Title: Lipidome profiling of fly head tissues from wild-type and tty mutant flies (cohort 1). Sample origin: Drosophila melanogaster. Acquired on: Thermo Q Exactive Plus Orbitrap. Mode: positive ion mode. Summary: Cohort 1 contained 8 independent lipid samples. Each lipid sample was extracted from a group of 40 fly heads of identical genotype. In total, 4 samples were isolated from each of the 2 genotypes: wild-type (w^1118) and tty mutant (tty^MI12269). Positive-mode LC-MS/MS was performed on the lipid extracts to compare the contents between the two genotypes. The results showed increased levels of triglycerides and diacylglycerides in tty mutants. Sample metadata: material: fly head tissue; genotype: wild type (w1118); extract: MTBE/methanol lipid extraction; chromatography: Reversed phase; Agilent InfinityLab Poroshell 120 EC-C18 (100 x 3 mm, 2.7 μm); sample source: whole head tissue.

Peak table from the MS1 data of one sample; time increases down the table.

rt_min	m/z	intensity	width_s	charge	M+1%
15.31	468.390	8.1e4	5	-	-
15.32	786.660	2.3e5	9	-	-
15.32	1059.664	1.7e5	7	-	-
15.32	879.784	1.3e5	6	-	-
15.32	332.149	1.2e5	3	-	-
15.32	307.248	9.9e4	6	-	-
15.33	453.394	3.3e5	9	-	-
15.33	804.672	1.2e5	3	-	-
15.33	534.886	1.1e5	3	-	-
15.33	783.691	1.0e5	2	-	-
15.34	364.233	2.4e5	18	-	-
15.34	825.817	2.2e5	19	-	-
15.34	731.558	1.7e5	5	-	-
15.34	621.974	1.5e5	9	-	-
15.34	507.441	1.2e5	3	-	-
15.34	486.355	1.1e5	6	-	-
15.34	833.241	9.8e4	3	-	-
15.35	481.425	3.3e5	8	1	37
15.35	729.599	3.0e5	5	1	41
15.35	704.588	1.8e5	6	-	-
15.35	491.409	1.7e5	9	-	-
15.35	876.765	1.7e5	6	-	-
15.35	906.775	1.7e5	2	-	-
15.35	403.232	1.3e5	7	-	-
15.36	832.739	4.7e5	9	-	-
15.36	850.749	2.7e5	14	1	66
15.36	774.660	2.6e5	13	1	58
15.36	1058.659	2.2e5	4	-	-
15.36	339.345	1.4e5	6	-	-
15.36	698.254	1.1e5	4	-	-
15.36	450.334	9.1e4	3	-	-
15.36	859.722	9.0e4	4	-	-
15.36	356.279	6.9e4	3	-	-
15.36	776.748	2.3e5	9	-	-
15.36	644.598	1.4e5	4	-	-
15.36	791.695	1.3e5	3	-	-
15.36	464.349	1.1e5	11	-	-
15.36	552.608	8.3e4	3	-	-
15.37	878.781	1.8e5	8	-	-
15.37	368.264	1.5e5	7	-	-
